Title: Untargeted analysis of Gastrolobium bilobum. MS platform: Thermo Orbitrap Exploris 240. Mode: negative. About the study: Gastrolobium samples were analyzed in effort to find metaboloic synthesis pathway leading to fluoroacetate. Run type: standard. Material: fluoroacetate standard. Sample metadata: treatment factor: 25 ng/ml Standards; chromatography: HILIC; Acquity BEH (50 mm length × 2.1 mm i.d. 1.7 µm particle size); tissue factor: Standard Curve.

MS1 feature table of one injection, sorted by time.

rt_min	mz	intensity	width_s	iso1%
0.85	80.917	2.6e4	5	-
0.86	254.015	7.0e4	5	-
0.86	246.927	2.3e4	1	-
0.86	316.739	3.2e4	2	-
0.86	265.972	2.7e4	4	-
0.86	332.922	2.4e4	1	-
0.86	262.908	2.4e4	5	-
0.86	236.830	2.3e4	2	-
0.87	129.976	2.1e5	37	-
0.87	186.934	2.3e4	2	-
0.87	68.002	8.3e4	4	-
0.87	209.085	3.2e4	5	-
0.87	237.950	3.2e4	2	-
0.87	305.013	2.5e4	5	-
0.87	280.908	2.4e4	5	-
0.88	68.996	6.5e4	33	-
0.88	226.996	4.3e4	4	-
0.88	271.896	2.4e4	6	-
0.88	305.216	2.3e4	3	-
0.88	217.119	2.5e4	5	-
0.89	468.167	2.8e4	10	-
0.89	135.971	2.3e4	4	-
0.89	174.934	2.9e4	2	-
0.89	220.899	2.5e4	11	-
0.90	314.879	2.9e4	2	-
0.90	219.872	2.8e4	12	-
0.90	118.016	2.5e4	6	-
0.90	197.852	2.7e4	3	-
0.90	206.922	2.3e4	4	-
0.90	119.947	2.0e5	17	-
0.90	195.855	2.7e4	6	-
0.91	224.999	2.8e4	5	-
0.91	440.136	2.6e4	2	-
0.91	192.911	2.7e4	7	-
0.91	333.899	2.9e4	4	-
0.91	202.882	2.6e4	3	-
0.91	316.739	2.4e4	3	-
0.91	305.216	2.4e4	1	-
0.92	316.921	3.0e4	7	-
0.92	243.968	8.5e4	5	-
0.92	196.947	3.3e4	5	-
0.92	192.929	2.9e4	3	-
0.92	317.910	2.8e4	1	-
0.92	265.912	2.8e4	3	-
0.92	229.952	5.1e4	7	-
0.93	174.002	8.6e4	6	-
0.93	140.986	3.0e4	6	-
0.93	197.808	2.4e4	6	-
0.93	217.880	4.9e4	4	-
0.93	173.046	2.4e4	6	-
0.93	121.039	2.9e4	4	-
0.94	314.879	2.4e4	1	-
0.94	96.020	3.4e4	7	-
0.94	220.899	2.6e4	4	-
0.94	188.950	2.0e5	7	-
0.94	315.833	2.9e4	13	-
0.94	332.895	2.9e4	12	-
0.94	332.883	2.9e4	9	-
0.94	218.964	2.5e4	3	-
0.95	171.947	1.4e5	7	-
0.95	157.012	7.3e4	6	-
0.95	135.042	3.7e4	4	-
0.95	82.029	2.8e4	6	-
0.95	234.034	2.5e4	7	-
0.95	227.059	4.6e4	7	-
0.95	316.739	2.9e4	2	-
0.95	203.074	2.5e4	11	-
0.95	192.841	2.5e4	2	-
0.95	332.922	2.4e4	6	-
0.95	189.950	3.1e4	5	-
0.95	242.176	3.0e4	4	-
0.95	63.993	2.4e4	12	-
0.96	238.893	4.0e4	3	-
0.96	197.852	2.3e4	1	-
0.96	161.046	2.7e4	1	-
0.97	135.971	2.4e4	4	-
0.98	222.963	2.3e4	1	-
0.98	165.019	2.3e4	1	-
0.98	329.811	2.9e4	8	-
0.98	367.906	2.7e4	4	-
0.98	145.051	2.3e4	2	-
0.98	217.945	4.6e4	3	-
0.98	112.999	2.4e4	3	-
0.99	449.150	4.1e4	3	-
0.99	203.937	3.4e4	1	-
0.99	289.902	3.3e4	7	-
0.99	353.164	3.3e4	2	-
0.99	217.971	3.1e4	4	-
0.99	162.914	2.9e4	11	-
0.99	118.927	2.8e4	4	-
0.99	280.908	2.6e4	3	-
0.99	257.947	4.8e4	4	-
0.99	201.997	1.8e5	4	-
0.99	291.857	2.9e4	5	-
1.00	282.941	2.6e4	2	-
1.00	197.808	2.4e4	2	-
1.00	213.937	2.3e4	1	-
1.00	389.133	2.3e4	2	-
1.00	174.887	2.8e4	1	-
1.00	218.964	2.5e4	7	-
1.00	174.978	3.9e4	4	-
1.00	121.039	3.5e4	1	-
1.00	305.876	2.5e4	7	-
1.00	242.176	2.4e4	1	-
1.00	316.109	7.3e4	4	-
1.00	202.882	3.1e4	3	-
1.01	245.875	6.6e4	24	-
1.01	144.992	2.7e4	4	-
1.01	262.908	2.6e4	4	-
1.01	281.925	3.1e4	5	-
1.01	223.979	3.1e4	1	-
1.01	227.055	4.8e4	5	-
1.01	185.007	4.7e4	3	-
1.01	361.138	3.9e4	3	-
1.01	206.989	3.3e4	4	-
1.01	440.136	3.0e4	3	-
1.01	145.051	2.3e4	1	-
1.01	244.849	2.3e4	1	-
1.01	309.080	1.3e5	5	-
1.01	97.965	2.5e4	2	-
1.02	335.106	4.0e4	4	-
1.02	435.096	3.9e4	4	-
1.02	257.857	2.8e4	5	-
1.02	170.944	2.3e4	5	-
1.02	271.106	4.9e4	5	-
1.02	147.019	3.4e4	4	-
1.02	217.119	2.5e4	1	-
1.02	172.958	2.4e4	1	-
1.02	333.099	5.3e4	4	-
1.02	192.911	3.1e4	2	-
1.02	236.830	2.6e4	2	-
1.03	339.200	7.5e4	4	-
1.03	134.047	3.4e4	9	-
1.03	385.099	1.4e5	5	-
1.03	68.996	7.2e4	3	-
1.03	326.188	5.3e4	4	-
1.03	254.905	3.1e4	1	-
1.03	308.087	3.2e4	3	-
1.03	150.890	2.9e4	5	-
1.03	371.032	2.4e4	2	-
1.03	57.976	4.7e4	5	-
1.03	306.080	2.9e4	4	-
1.03	325.184	2.4e5	6	-
1.03	82.029	3.1e4	7	-
1.03	187.098	2.9e4	7	-
1.03	396.146	2.8e4	3	-
1.03	204.069	2.5e4	1	-
1.04	297.153	1.5e5	5	-
1.04	147.019	3.9e4	2	-
1.04	160.038	3.4e4	9	-
1.04	112.015	2.7e4	2	-
1.04	349.912	3.0e4	2	-
1.04	182.984	2.9e4	2	-
1.04	203.075	2.4e4	5	-
1.04	238.932	2.7e4	7	-
1.05	298.156	3.6e4	3	-
1.05	135.042	2.8e4	1	-
1.05	317.124	2.8e4	1	-
1.05	468.167	2.4e4	2	-
1.05	225.978	2.3e4	3	-
1.05	203.088	2.5e4	1	-
1.05	145.051	2.7e4	11	-
1.05	379.156	4.1e4	1	-
1.05	367.906	2.8e4	5	-
1.05	156.018	2.4e4	2	-
1.06	305.216	4.2e4	4	-
1.06	196.947	3.2e4	8	-
1.06	332.883	2.6e4	9	-
1.06	66.010	9.2e4	2	-
1.06	80.002	4.4e4	7	-
1.06	94.925	3.8e4	4	-
1.07	227.056	6.2e4	2	-
1.07	297.823	3.0e4	3	-
1.07	162.914	2.5e4	1	-
1.07	129.976	2.4e5	7	-
1.07	246.927	3.1e4	2	-
1.07	217.119	2.5e4	4	-
1.07	277.184	6.7e4	4	-
1.07	165.019	3.2e4	8	-
1.07	174.887	2.6e4	2	-
1.08	291.200	6.3e4	4	-
1.08	242.176	2.5e4	7	-
1.08	68.996	6.7e4	5	-
1.08	381.174	2.8e4	1	-
1.08	258.916	2.5e4	1	-
1.08	163.986	2.3e4	2	-
1.08	155.874	3.5e4	3	-
1.08	305.876	3.3e4	3	-
1.08	63.993	3.1e4	2	-
1.08	271.896	2.4e4	4	-
1.09	187.098	2.5e4	1	-
1.09	142.982	2.3e4	2	-
1.09	103.004	6.6e4	6	-
1.09	223.908	3.2e4	7	-
1.09	134.891	2.5e4	3	-
1.09	204.932	3.9e4	10	-
1.09	129.019	2.6e4	4	-
1.09	216.881	2.4e4	2	-
1.10	162.914	2.5e4	2	-
1.10	121.039	3.1e4	6	-
